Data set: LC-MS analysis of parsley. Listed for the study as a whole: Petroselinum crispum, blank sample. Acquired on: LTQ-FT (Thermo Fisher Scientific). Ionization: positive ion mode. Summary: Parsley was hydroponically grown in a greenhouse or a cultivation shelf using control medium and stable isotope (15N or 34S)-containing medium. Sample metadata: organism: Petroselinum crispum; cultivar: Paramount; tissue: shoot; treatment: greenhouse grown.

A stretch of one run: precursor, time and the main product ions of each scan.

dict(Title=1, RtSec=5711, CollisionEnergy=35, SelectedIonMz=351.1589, mz_values=np.array([126.8356,135.1336,159.1924,165.0278,176.9379,187.1567,191.0888,191.8683,193.0584,207.1756,217.0992,229.0406,243.1150,257.1763,259.0670,263.0784,271.0899,281.1323,293.1225,295.1585,305.3760,323.3505,333.3019,336.2839]), intensity_values=np.array([0.03,0.03,0.05,0.04,0.06,0.07,0.07,0.02,0.06,0.03,0.33,0.24,0.58,0.05,0.03,0.02,0.07,0.03,0.14,1.00,0.02,0.07,0.21,0.02]))

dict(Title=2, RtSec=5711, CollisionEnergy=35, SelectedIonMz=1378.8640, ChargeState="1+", mz_values=np.array([1109.3158]), intensity_values=np.array([1.00]))

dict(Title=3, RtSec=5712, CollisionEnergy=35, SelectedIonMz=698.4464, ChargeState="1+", mz_values=np.array([307.2050,409.4063,483.4401,501.4101,519.3708,627.3614,644.8672,645.4860,662.6874,663.3447]), intensity_values=np.array([0.03,0.03,0.07,1.00,0.02,0.03,0.04,0.35,0.03,0.10]))

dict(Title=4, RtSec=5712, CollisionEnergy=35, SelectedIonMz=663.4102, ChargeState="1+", mz_values=np.array([267.1796,268.0927,269.0657,287.2931,307.2229,308.0931,309.2844,359.2711,410.9061,467.0274,475.5096,476.4736,499.2986,500.5231,501.5424,502.3892,519.2827,520.4825,530.3752,544.2348,551.3133,604.2280,608.1395,610.4084,627.9520,628.6442,645.7134,646.5543]), intensity_values=np.array([0.21,0.07,0.10,0.10,0.11,0.08,0.10,0.08,0.08,0.11,0.10,0.08,0.11,0.15,0.41,0.50,0.13,0.20,0.17,0.12,0.08,0.08,0.08,0.30,0.22,0.37,0.58,1.00]))

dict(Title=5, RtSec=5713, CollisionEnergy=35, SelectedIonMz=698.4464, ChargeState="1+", mz_values=np.array([265.2949,268.7465,396.2736,409.3116,415.3100,419.7976,440.2057,450.9076,454.8933,469.2079,485.4648,487.1969,501.2795,502.5101,503.5439,514.1122,517.6683,520.3426,593.5991,611.8341,616.3291,629.0636,642.3737,643.5957,645.4879,647.3350,665.1557,682.2074]), intensity_values=np.array([0.04,0.06,0.03,0.05,0.03,0.05,0.03,0.08,0.06,0.05,0.07,0.09,0.16,0.54,0.90,0.05,0.04,0.05,0.04,0.08,0.03,0.17,0.03,0.04,0.06,1.00,0.23,0.09]))

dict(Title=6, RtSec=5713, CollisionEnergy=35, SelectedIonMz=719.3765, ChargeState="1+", mz_values=np.array([307.1297,469.2168,470.3115,501.7867,507.1942,508.2386,509.5264,523.2440,526.1707,532.5176,542.8719,547.6438,603.3706,605.3817,660.3095,683.6912,701.5716,702.2310]), intensity_values=np.array([0.03,0.30,0.10,0.03,1.00,0.22,0.02,0.06,0.02,0.03,0.05,0.03,0.02,0.04,0.05,0.03,0.04,0.05]))

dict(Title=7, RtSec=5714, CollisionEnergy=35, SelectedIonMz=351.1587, mz_values=np.array([176.9055,187.0824,191.0152,217.0386,229.1804,243.0517,243.9296,250.9332,255.2409,257.2012,259.1136,266.9759,271.1247,280.9896,289.0665,293.2565,295.1479,305.2047,309.3571,323.3733,332.7585,333.3696]), intensity_values=np.array([0.05,0.07,0.07,0.29,0.44,0.65,0.02,0.02,0.04,0.19,0.05,0.03,0.04,0.07,0.03,0.16,1.00,0.03,0.04,0.03,0.05,0.22]))

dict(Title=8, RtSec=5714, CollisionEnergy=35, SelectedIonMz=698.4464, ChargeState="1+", mz_values=np.array([307.2878,409.3245,483.4601,501.3887,519.3644,609.3874,627.4985,645.3065,663.1619]), intensity_values=np.array([0.03,0.03,0.07,1.00,0.02,0.02,0.03,0.41,0.10]))

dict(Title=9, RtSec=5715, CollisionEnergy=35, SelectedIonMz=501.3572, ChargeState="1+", mz_values=np.array([149.0924,159.0604,173.1058,177.0805,185.2400,187.1935,195.1267,197.1575,199.2470,213.2010,215.1091,233.0669,253.1558,269.2548,271.1537,289.1427,335.2610,381.3659,389.4390,391.4231,403.2836,409.4183,417.3239,427.4210,445.3460,447.5294,465.4785,483.4414]), intensity_values=np.array([0.18,0.22,0.11,0.12,0.07,0.06,0.32,0.10,0.06,0.07,0.16,0.07,0.09,0.11,0.07,0.10,0.08,0.06,0.08,0.39,0.12,1.00,0.08,0.27,0.18,0.06,0.09,0.76]))

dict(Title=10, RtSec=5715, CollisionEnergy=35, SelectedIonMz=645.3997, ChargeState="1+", mz_values=np.array([195.1330,213.1154,267.2672,269.1069,270.1674,273.1983,307.2548,323.3129,324.3217,339.2441,340.4188,341.3074,342.3631,359.2578,360.3741,396.3931,415.1529,416.3254,433.1642,434.4100,502.4637,518.4957,572.3321,592.5238,609.4056,610.4891,627.6387,628.3510]), intensity_values=np.array([0.08,0.09,0.10,0.26,0.15,0.10,0.11,0.18,0.14,0.13,0.10,0.23,0.18,0.19,0.25,0.15,0.22,0.23,0.31,0.33,0.14,0.10,0.09,0.13,0.20,0.61,0.36,1.00]))

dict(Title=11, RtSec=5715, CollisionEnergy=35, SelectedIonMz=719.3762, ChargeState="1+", mz_values=np.array([230.0368,343.0926,366.8990,377.3425,433.0652,451.0634,460.4037,469.2112,470.2639,491.4242,507.2272,508.2850,537.3695,544.9759,565.3812,585.4595,588.7464,599.3799,605.5557,619.5954,642.0487,657.1476,658.9349,659.5494,661.3110,686.7050,701.4658,702.2396]), intensity_values=np.array([0.03,0.02,0.04,0.02,0.02,0.03,0.02,0.38,0.18,0.02,1.00,0.21,0.03,0.04,0.03,0.04,0.03,0.02,0.06,0.02,0.03,0.02,0.05,0.03,0.03,0.02,0.12,0.04]))

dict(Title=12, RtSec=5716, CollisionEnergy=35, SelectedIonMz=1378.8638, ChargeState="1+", mz_values=np.array([525.9010,625.2722,1305.2988,1349.6794]), intensity_values=np.array([0.61,0.53,0.26,1.00]))

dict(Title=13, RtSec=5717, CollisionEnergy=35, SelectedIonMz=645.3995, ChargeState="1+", mz_values=np.array([267.1632,269.2071,270.2098,285.3019,308.2708,323.2689,324.3324,339.3727,340.2555,341.2064,342.2824,359.1805,360.2993,395.1917,396.2829,398.2849,415.2468,416.3627,433.2389,434.3637,500.8991,502.2983,572.3773,592.3738,609.3076,610.4217,627.3862,628.4578]), intensity_values=np.array([0.08,0.20,0.13,0.08,0.08,0.09,0.10,0.11,0.08,0.23,0.17,0.10,0.10,0.15,0.14,0.08,0.09,0.15,0.20,0.24,0.11,0.14,0.09,0.10,0.12,0.63,0.12,1.00]))

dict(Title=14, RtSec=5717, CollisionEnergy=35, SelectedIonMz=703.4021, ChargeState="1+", mz_values=np.array([453.2889,454.3204,491.2782,492.3376,686.5705]), intensity_values=np.array([0.26,0.06,1.00,0.24,0.04]))

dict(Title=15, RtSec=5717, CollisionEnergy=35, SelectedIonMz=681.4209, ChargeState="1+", mz_values=np.array([258.1533,269.0139,286.1699,301.1715,331.3742,353.8633,379.3370,393.3672,395.1619,421.4399,447.0008,463.3506,505.0964,509.3902,531.3065,533.3722,535.3753,549.1698,551.3901,569.1425,595.2029,607.2866,621.1445,631.2773,635.4636,649.7658,663.5359,664.3653]), intensity_values=np.array([0.05,0.03,0.11,1.00,0.05,0.03,0.03,0.02,0.05,0.03,0.02,0.03,0.05,0.03,0.05,0.04,0.03,0.65,0.03,0.03,0.05,0.04,0.08,0.03,0.05,0.02,0.15,0.04]))

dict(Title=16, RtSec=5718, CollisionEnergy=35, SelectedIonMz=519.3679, mz_values=np.array([187.0745,201.1583,253.1777,267.2172,271.0660,301.3384,307.3240,331.2151,355.2277,391.3336,427.3738,431.4293,433.2874,445.3918,447.5076,459.3041,461.5284,475.4317,483.3033,501.3133,502.2442]), intensity_values=np.array([0.03,0.03,0.03,0.03,0.14,0.02,0.03,0.03,0.04,0.02,0.07,0.10,0.02,0.13,0.03,0.04,0.05,0.02,0.11,1.00,0.03]))

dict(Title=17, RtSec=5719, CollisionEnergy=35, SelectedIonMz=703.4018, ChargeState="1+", mz_values=np.array([453.2597,454.3596,491.3251,492.2798,686.4398]), intensity_values=np.array([0.26,0.06,1.00,0.24,0.04]))

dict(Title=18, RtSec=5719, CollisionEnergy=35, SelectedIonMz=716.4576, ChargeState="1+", mz_values=np.array([256.1038,269.1868,270.9711,272.1332,301.2430,370.9721,401.4117,407.0544,421.1266,454.3177,456.1769,466.1202,467.2385,491.3075,492.1974,517.2164,554.4258,585.5749,600.5749,628.6834,630.6889,656.1815,656.8137,657.6985,672.1985,684.4234,697.3022,699.1188]), intensity_values=np.array([0.22,0.20,0.27,0.43,0.24,0.21,0.31,0.41,0.62,0.36,0.21,0.38,0.20,0.32,0.52,0.48,0.32,0.50,0.49,0.26,0.33,0.81,0.50,1.00,0.24,0.36,0.24,0.39]))

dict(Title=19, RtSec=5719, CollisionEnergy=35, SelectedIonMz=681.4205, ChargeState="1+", mz_values=np.array([286.1360,301.1284,343.2174,363.2294,373.3682,380.3509,395.4504,409.0419,435.3256,463.1495,467.3254,491.5041,505.3021,519.4589,531.3862,538.1342,549.0706,551.3781,593.4981,595.0189,621.3552,625.2852,645.4825,646.4968,649.3624,654.6962,662.6044,663.4244]), intensity_values=np.array([0.06,1.00,0.04,0.03,0.02,0.02,0.04,0.03,0.03,0.05,0.03,0.02,0.03,0.04,0.02,0.04,0.51,0.05,0.05,0.07,0.03,0.04,0.02,0.02,0.04,0.03,0.08,0.15]))

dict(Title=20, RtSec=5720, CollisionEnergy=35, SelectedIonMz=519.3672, mz_values=np.array([173.1321,251.2505,263.3163,266.9348,268.9990,270.9995,301.2852,307.2248,313.1839,325.6730,339.3855,347.3513,361.3333,387.3011,393.0731,401.1895,409.3763,411.2732,427.2839,431.3846,432.9124,445.4621,451.5192,459.1751,461.3973,465.3098,483.4785,501.4218]), intensity_values=np.array([0.03,0.04,0.03,0.03,0.04,0.13,0.06,0.03,0.02,0.03,0.04,0.04,0.04,0.02,0.02,0.02,0.04,0.03,0.13,0.03,0.04,0.24,0.02,0.04,0.06,0.04,0.09,1.00]))

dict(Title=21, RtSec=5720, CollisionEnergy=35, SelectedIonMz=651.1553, mz_values=np.array([271.0203,403.0049,433.2323,519.0366,565.0876,632.6243]), intensity_values=np.array([1.00,0.02,0.04,0.59,0.06,0.03]))

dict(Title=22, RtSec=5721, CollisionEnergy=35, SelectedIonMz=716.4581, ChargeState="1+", mz_values=np.array([234.1863,296.9754,364.8482,378.4380,379.0479,388.1843,390.0545,423.3868,446.3232,491.1759,492.3468,514.1115,519.4392,525.5649,558.8124,571.5539,575.4940,576.1181,583.6448,585.7443,625.6849,656.5419,666.8555,680.3492,697.6804,698.5538,699.1619,699.7668]), intensity_values=np.array([0.21,0.50,0.21,0.13,0.18,0.13,0.25,0.13,0.45,0.12,0.15,0.22,0.16,0.19,0.15,0.15,0.23,0.17,0.30,0.13,0.29,0.32,0.12,0.15,0.70,1.00,0.42,0.23]))

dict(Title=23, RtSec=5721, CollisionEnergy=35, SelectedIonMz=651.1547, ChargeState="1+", mz_values=np.array([271.0896,433.1629,475.1927,519.0634,565.0916,632.6358]), intensity_values=np.array([1.00,0.05,0.03,0.50,0.03,0.02]))

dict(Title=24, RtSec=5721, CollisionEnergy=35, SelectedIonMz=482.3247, mz_values=np.array([157.0530,160.1365,171.0395,216.0580,233.1958,264.2880,270.2026,272.1344,299.3209,310.2589,317.1750,320.2284,334.3216,335.2503,336.3002,338.0373,341.3437,354.3993,380.3303,392.2513,393.1573,394.8350,421.4150,432.0291,446.2309,454.3012,464.2259,465.2255]), intensity_values=np.array([0.03,0.02,0.03,0.05,0.03,0.03,0.10,0.03,0.03,0.03,0.03,0.04,0.03,0.03,0.04,0.03,0.72,0.03,0.04,0.04,0.07,0.04,0.06,0.03,0.05,0.04,1.00,0.10]))

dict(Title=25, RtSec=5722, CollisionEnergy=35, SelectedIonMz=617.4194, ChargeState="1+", mz_values=np.array([221.0861,236.1905,248.0727,267.9178,314.3563,332.0162,333.2068,343.2609,347.3104,352.2167,355.3304,378.4014,390.3995,397.4473,404.4813,428.2782,436.9913,458.4728,483.1523,520.1489,557.0919,558.2115,559.4944,560.4905,582.2849,583.3391,600.3509,601.1451]), intensity_values=np.array([0.11,0.05,0.05,0.05,0.06,0.05,0.05,0.08,0.06,0.06,0.08,0.10,0.05,0.06,0.07,0.07,0.05,0.05,0.06,0.05,0.08,0.06,0.08,0.06,0.08,0.13,1.00,0.06]))

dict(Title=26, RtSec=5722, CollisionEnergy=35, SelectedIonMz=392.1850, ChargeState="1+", mz_values=np.array([150.1602,156.9256,159.0765,168.9670,183.0791,195.1575,199.0005,224.7842,238.7783,251.1675,252.0246,261.2060,263.0908,267.1962,277.2798,279.8720,291.3073,305.2076,316.2911,318.2573,321.3841,350.3320,364.3527,373.2376,375.2029,378.2861]), intensity_values=np.array([0.33,0.23,0.11,0.39,0.37,0.45,0.15,0.12,0.47,0.19,0.18,0.42,0.15,0.41,0.58,1.00,0.47,0.41,0.13,0.54,0.14,0.65,0.10,0.45,0.09,0.38]))

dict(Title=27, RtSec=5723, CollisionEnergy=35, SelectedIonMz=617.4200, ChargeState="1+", mz_values=np.array([195.1049,209.1498,221.1769,223.1186,225.0985,263.2096,291.2629,299.2304,345.3010,353.3621,355.2171,360.0306,377.3065,385.2070,391.1528,405.3451,413.3066,431.3299,457.8539,471.1804,491.4603,499.4615,543.2936,556.8701,557.5869,559.3938,581.5349,599.4319]), intensity_values=np.array([0.09,0.04,0.09,0.07,0.09,0.05,0.09,0.06,0.06,0.05,0.07,0.05,0.09,0.05,0.06,0.04,0.07,0.25,0.05,0.04,0.07,0.09,0.08,0.05,0.07,0.10,0.21,1.00]))

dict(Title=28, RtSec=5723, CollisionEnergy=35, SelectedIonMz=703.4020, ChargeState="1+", mz_values=np.array([307.1886,453.3239,454.2269,455.3239,491.3210,492.3512,493.3995,501.3140,686.4296,687.4728]), intensity_values=np.array([0.03,0.15,0.20,0.10,0.48,1.00,0.45,0.04,0.10,0.12]))

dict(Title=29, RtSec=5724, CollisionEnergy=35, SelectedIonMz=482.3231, mz_values=np.array([168.8291,176.2239,211.1607,227.2688,298.3250,309.1867,314.3830,341.3637,376.2448,421.1107,422.3704,425.4239,433.3611,447.7206,461.9806,464.3079]), intensity_values=np.array([0.04,0.04,0.03,0.04,0.02,0.02,0.02,0.85,0.03,0.03,0.04,0.06,0.05,0.03,0.03,1.00]))

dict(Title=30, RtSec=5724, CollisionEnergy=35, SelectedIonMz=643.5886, mz_values=np.array([207.1765,211.1885,239.2597,267.0496,284.8837,292.2026,293.2245,294.9413,332.8159,385.2771,393.3275,399.2502,425.3770,435.0143,443.3322,453.2922,485.3330,490.2209,493.2631,527.4865,555.5569,569.2208,583.3774,585.4594,600.9392,611.3657,615.3439,625.4175]), intensity_values=np.array([0.12,0.12,0.11,0.11,0.15,0.10,0.17,0.15,0.13,0.16,0.12,0.14,0.16,0.21,0.16,0.26,0.25,0.12,0.22,0.17,0.13,0.16,0.14,0.33,0.10,0.18,0.17,1.00]))

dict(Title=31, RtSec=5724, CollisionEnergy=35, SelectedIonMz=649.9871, mz_values=np.array([223.0742,271.0041,293.1957,309.3693,313.1742,343.1631,366.3477,389.4158,401.3143,419.3323,427.2101,437.4000,453.0906,491.4075,517.3084,534.3430,545.4142,549.7263,557.4903,561.2353,562.4506,589.6032,590.9987,593.5082,603.4565,605.3973,613.4843,631.4342]), intensity_values=np.array([0.12,0.19,0.09,0.08,0.13,0.10,0.07,0.13,0.11,0.09,0.07,0.11,0.07,0.19,0.10,0.10,0.11,0.10,0.09,0.20,0.07,0.47,0.14,0.12,0.09,0.09,0.21,1.00]))

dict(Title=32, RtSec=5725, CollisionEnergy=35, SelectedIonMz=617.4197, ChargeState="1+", mz_values=np.array([180.9996,246.9337,263.2274,269.3304,271.2601,273.1840,289.1312,301.2993,371.2917,383.1559,391.4145,395.2463,401.1519,411.2227,413.3610,427.2149,431.2965,473.3997,487.3858,499.3478,511.4312,541.4762,556.7863,557.5943,559.4962,563.4301,581.5711,599.3427]), intensity_values=np.array([0.04,0.08,0.04,0.04,0.04,0.04,0.06,0.04,0.06,0.04,0.05,0.05,0.04,0.05,0.06,0.07,0.26,0.04,0.04,0.07,0.05,0.05,0.04,0.06,0.17,0.05,0.15,1.00]))

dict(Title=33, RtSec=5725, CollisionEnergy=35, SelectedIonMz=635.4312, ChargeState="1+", mz_values=np.array([265.1444,292.1182,292.9846,317.2462,335.1417,377.3189,378.8560,419.2782,429.6866,467.5087,477.3094,489.2250,492.3428,493.4666,503.1005,519.2551,520.3907,521.2771,534.8450,561.2519,563.1575,575.5013,577.3455,581.7065,599.4036,605.5997,617.4291,618.3171]), intensity_values=np.array([0.05,0.07,0.05,0.05,0.06,0.08,0.04,0.09,0.06,0.05,0.13,0.05,0.08,0.04,0.05,0.04,0.04,0.07,0.04,0.08,0.04,0.34,0.06,0.07,0.09,0.05,0.40,1.00]))

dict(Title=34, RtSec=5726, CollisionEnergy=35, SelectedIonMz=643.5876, mz_values=np.array([264.9977,339.0393,343.4071,355.1694,362.1465,380.8955,390.2816,399.3248,410.0449,413.3345,415.0542,425.2808,431.3427,453.0604,455.5127,465.3916,511.3837,513.3091,525.3716,555.4803,583.2104,585.4918,594.0516,606.3468,611.3348,614.3304,625.4659,626.3101]), intensity_values=np.array([0.29,0.16,0.21,0.34,0.14,0.17,0.17,0.18,0.27,0.19,0.15,0.17,0.15,0.13,0.15,0.25,0.27,0.30,0.25,0.29,0.21,0.74,0.16,0.35,0.35,0.22,1.00,0.32]))

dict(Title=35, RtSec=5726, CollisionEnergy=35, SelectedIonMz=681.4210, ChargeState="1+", mz_values=np.array([286.0564,301.0817,302.1775,336.3625,368.1780,387.3730,390.2406,414.3509,415.3604,417.3534,423.3793,432.1666,449.2531,452.1378,463.3373,464.1130,482.7483,520.6576,550.2169,596.0767,597.7885,600.9907,624.7731,646.1765,647.0784,651.6898,663.8056,664.7183]), intensity_values=np.array([0.14,1.00,0.91,0.15,0.07,0.10,0.09,0.08,0.08,0.12,0.07,0.07,0.08,0.09,0.08,0.08,0.16,0.15,0.60,0.12,0.11,0.17,0.22,0.11,0.09,0.10,0.15,0.42]))

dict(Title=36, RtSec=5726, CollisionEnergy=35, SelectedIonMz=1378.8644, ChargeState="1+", mz_values=np.array([532.0476,862.1631,1217.9680,1294.5913]), intensity_values=np.array([0.48,0.33,1.00,0.33]))

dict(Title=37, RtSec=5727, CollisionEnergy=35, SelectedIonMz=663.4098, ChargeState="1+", mz_values=np.array([267.0461,269.0889,343.1155,387.2762,459.3828,479.5185,501.4820,502.5283,503.4688,507.4306,520.4611,521.6419,531.3722,535.9812,547.4926,549.4504,575.7127,587.4344,591.4955,599.4169,605.4313,607.8459,610.5610,611.5164,629.4301,646.8270,647.4863,648.4080]), intensity_values=np.array([0.15,0.10,0.12,0.08,0.07,0.16,0.07,0.20,0.26,0.08,0.14,0.12,0.24,0.09,0.16,0.08,0.08,0.09,0.09,0.11,0.27,0.10,0.10,0.07,0.23,0.38,1.00,0.08]))

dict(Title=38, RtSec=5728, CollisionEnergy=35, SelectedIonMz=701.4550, mz_values=np.array([270.1152,313.2610,323.2339,345.3417,353.2756,357.2879,365.3224,395.2144,397.0453,399.1887,412.1759,445.4826,497.1229,502.4544,503.9992,513.3886,569.5370,585.4915,603.8763,626.4467,639.7327,641.4930,643.5490,655.0998,657.4727,667.1460,669.4655,683.5917]), intensity_values=np.array([0.32,0.61,0.36,0.47,0.33,0.50,0.40,0.45,0.68,0.55,0.49,0.42,0.44,0.55,0.51,0.52,0.39,0.80,0.40,0.81,0.35,0.52,0.42,1.00,0.85,0.72,0.47,0.50]))

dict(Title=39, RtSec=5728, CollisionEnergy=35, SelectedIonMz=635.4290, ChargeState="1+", mz_values=np.array([211.0600,225.0413,271.2700,369.3329,391.4207,404.8371,407.4581,419.3457,423.3755,442.2501,445.1661,447.3461,457.3784,459.8080,483.6965,503.4636,521.5783,530.1529,547.2888,549.4512,557.5903,575.2600,577.5256,589.3068,599.4891,603.4677,617.3834,618.3151]), intensity_values=np.array([0.05,0.06,0.05,0.05,0.11,0.05,0.07,0.09,0.07,0.04,0.09,0.09,0.05,0.11,0.06,0.10,0.05,0.07,0.07,0.04,0.07,0.18,0.11,0.06,0.17,0.05,0.44,1.00]))

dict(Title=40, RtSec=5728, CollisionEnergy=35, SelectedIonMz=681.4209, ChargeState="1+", mz_values=np.array([224.2048,258.0408,281.3081,286.1305,287.3317,301.2625,302.1518,315.2387,317.8233,378.1461,379.2452,400.2101,409.2189,464.0729,492.2169,549.2437,550.1351,565.4912,568.3690,595.6508,622.7912,623.4748,635.6511,648.5640,650.4033,663.5018,664.7257,665.5334]), intensity_values=np.array([0.09,0.09,0.08,0.17,0.08,0.88,1.00,0.08,0.20,0.07,0.10,0.07,0.19,0.14,0.07,0.26,0.95,0.10,0.11,0.15,0.07,0.11,0.07,0.09,0.20,0.11,0.41,0.21]))

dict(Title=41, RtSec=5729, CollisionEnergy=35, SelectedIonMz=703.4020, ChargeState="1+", mz_values=np.array([453.2422,454.2331,455.2635,491.4750,492.3408,493.3796,502.5612,686.4689,687.4962]), intensity_values=np.array([0.20,0.35,0.12,0.62,1.00,0.55,0.02,0.14,0.18]))

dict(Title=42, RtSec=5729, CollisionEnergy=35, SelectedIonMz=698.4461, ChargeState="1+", mz_values=np.array([325.0696,367.4457,419.4554,483.6578,484.3890,501.3660,502.4639,510.6069,519.4634,523.2463,541.0639,627.5009,645.2878,646.3691,649.3096,663.0697,663.8515,664.5559,680.2566]), intensity_values=np.array([0.03,0.02,0.02,0.05,0.04,1.00,0.27,0.02,0.05,0.02,0.02,0.04,0.97,0.32,0.02,0.29,0.05,0.05,0.02]))

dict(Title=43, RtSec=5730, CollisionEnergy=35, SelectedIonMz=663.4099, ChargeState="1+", mz_values=np.array([215.1108,271.1381,275.2325,305.3082,339.2057,363.0222,421.3017,435.2393,445.3372,491.3190,501.8734,503.2286,539.0633,563.3487,565.7703,577.3764,591.0172,599.1736,605.4569,607.4835,608.4828,609.2053,611.6036,629.3960,645.2812,647.1362,647.8006,648.4196]), intensity_values=np.array([0.09,0.09,0.08,0.08,0.08,0.13,0.10,0.16,0.08,0.08,0.09,0.08,0.09,0.08,0.08,0.08,0.17,0.11,0.16,0.19,0.12,0.08,0.11,0.21,0.12,1.00,0.47,0.09]))

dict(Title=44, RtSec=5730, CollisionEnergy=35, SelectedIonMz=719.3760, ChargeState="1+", mz_values=np.array([311.0628,327.1601,373.1437,377.2852,409.2021,419.3447,435.4111,453.1942,463.1879,470.3218,471.3267,489.3555,491.3597,503.3749,507.5430,508.2347,509.2569,517.4501,519.3553,537.2884,549.5455,633.1078,649.3264,659.7131,661.4741,685.3045,702.9127,703.6032]), intensity_values=np.array([0.04,0.03,0.04,0.03,0.03,0.03,0.05,0.03,0.03,0.11,0.03,0.04,0.37,0.03,0.12,0.08,0.09,0.03,0.03,0.04,0.03,0.03,0.03,0.06,0.07,0.03,0.16,1.00]))

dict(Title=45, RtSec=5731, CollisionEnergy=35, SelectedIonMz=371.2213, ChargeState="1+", mz_values=np.array([134.9880,159.0190,181.9704,193.0279,196.9385,223.2659,224.1475,231.0089,239.1950,257.1887,258.9290,269.1444,270.0464,271.1174,272.1531,283.0704,295.1954,297.1148,298.6796,312.1871,325.2215,340.7800,343.0359,344.3048,353.2531,353.9852,355.0294,356.6870]), intensity_values=np.array([0.11,0.06,0.06,0.05,0.12,0.08,0.05,0.06,0.08,0.09,0.13,0.06,0.06,0.12,0.13,0.11,0.20,0.08,0.07,0.08,0.08,0.10,0.06,0.08,1.00,0.05,0.71,0.08]))

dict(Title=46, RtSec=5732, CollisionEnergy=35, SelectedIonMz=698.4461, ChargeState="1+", mz_values=np.array([307.0341,308.3414,336.0504,405.3126,427.2205,448.3317,481.4024,483.5328,484.3939,499.4011,501.4271,502.4439,525.2700,551.4117,580.6691,610.6821,611.7271,627.3749,628.5823,639.2528,645.2931,646.5058,649.3128,662.4274,663.2822,664.3109,680.4879,681.5074]), intensity_values=np.array([0.04,0.05,0.06,0.05,0.03,0.06,0.03,0.07,0.08,0.07,1.00,0.87,0.10,0.04,0.04,0.04,0.05,0.04,0.05,0.05,0.81,0.51,0.05,0.04,0.25,0.23,0.08,0.13]))

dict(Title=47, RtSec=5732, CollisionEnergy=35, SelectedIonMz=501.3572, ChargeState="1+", mz_values=np.array([149.1855,159.1371,160.0982,177.1960,178.0085,195.0857,196.1071,197.1312,212.9816,215.2018,216.1446,234.1665,269.1823,270.3126,272.1926,290.2998,390.4351,391.3477,392.3489,409.4038,410.4458,427.4382,428.4318,446.1964,448.3232,466.4996,484.3874,485.1841]), intensity_values=np.array([0.12,0.25,0.10,0.10,0.09,0.21,0.15,0.10,0.09,0.10,0.20,0.09,0.12,0.08,0.13,0.08,0.23,0.13,0.43,0.20,1.00,0.09,0.29,0.31,0.19,0.13,0.90,0.13]))

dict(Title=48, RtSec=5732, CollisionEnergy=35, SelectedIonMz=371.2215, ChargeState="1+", mz_values=np.array([117.9527,153.9657,161.1902,168.9918,184.9769,197.2171,203.2548,209.1723,211.0302,221.2385,238.1019,239.1565,241.2942,245.1483,277.1359,291.1434,294.6951,297.2903,303.1655,307.2239,317.2631,338.2126,341.3987,343.3715,346.0184,352.3136,353.3430,355.1081]), intensity_values=np.array([0.07,0.05,0.07,0.02,0.08,0.12,0.05,0.06,0.02,0.03,0.05,0.11,0.02,0.03,0.08,0.04,0.11,0.07,0.02,0.05,0.06,0.04,0.06,0.03,0.04,0.25,1.00,0.48]))

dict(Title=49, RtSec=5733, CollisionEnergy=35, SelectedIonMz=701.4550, mz_values=np.array([212.7653,269.1559,323.1756,353.3203,397.0842,402.3348,427.2386,431.3370,435.3360,442.5244,453.1819,455.3679,457.2643,469.6603,495.3206,503.5542,515.5300,525.0934,545.5695,583.5452,609.1895,613.5925,633.7366,639.6010,665.8400,667.5161,669.2491,683.3232]), intensity_values=np.array([0.16,0.17,0.19,0.19,0.16,0.21,0.15,0.21,0.13,0.16,0.16,0.13,0.27,0.41,0.17,0.21,0.18,0.21,0.16,0.22,0.16,0.32,0.33,0.20,0.23,0.27,0.20,1.00]))

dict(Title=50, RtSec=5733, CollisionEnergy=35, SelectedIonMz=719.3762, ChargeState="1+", mz_values=np.array([435.3556,448.4991,461.4291,462.5199,469.3846,471.1046,491.3029,499.2881,501.3892,508.1529,509.1855,522.2321,527.3536,548.6915,555.4537,575.5231,591.4095,605.0593,647.2949,660.3778,661.1238,675.5039,676.6254,677.6562,685.6003,689.6816,703.4008]), intensity_values=np.array([0.05,0.02,0.04,0.02,0.04,0.03,0.25,0.04,0.05,0.19,0.05,0.03,0.03,0.04,0.04,0.03,0.02,0.06,0.07,0.03,0.10,0.05,0.02,0.03,0.02,0.03,1.00]))

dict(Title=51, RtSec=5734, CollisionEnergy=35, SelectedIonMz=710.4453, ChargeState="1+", mz_values=np.array([307.2435,311.3112,323.0991,353.0587,378.7333,428.3991,432.1915,437.5145,449.2598,469.3038,470.4318,501.7817,502.5816,513.5229,520.7853,547.4549,555.6686,597.6426,598.4376,622.2170,628.8353,639.2486,646.8324,651.6247,657.2261,661.0641,691.9787,692.6911]), intensity_values=np.array([0.14,0.10,0.11,0.09,0.10,0.12,0.14,0.12,0.13,0.37,0.50,0.10,0.24,0.11,0.23,0.17,0.18,0.21,1.00,0.12,0.18,0.16,0.12,0.16,0.13,0.09,0.12,0.42]))
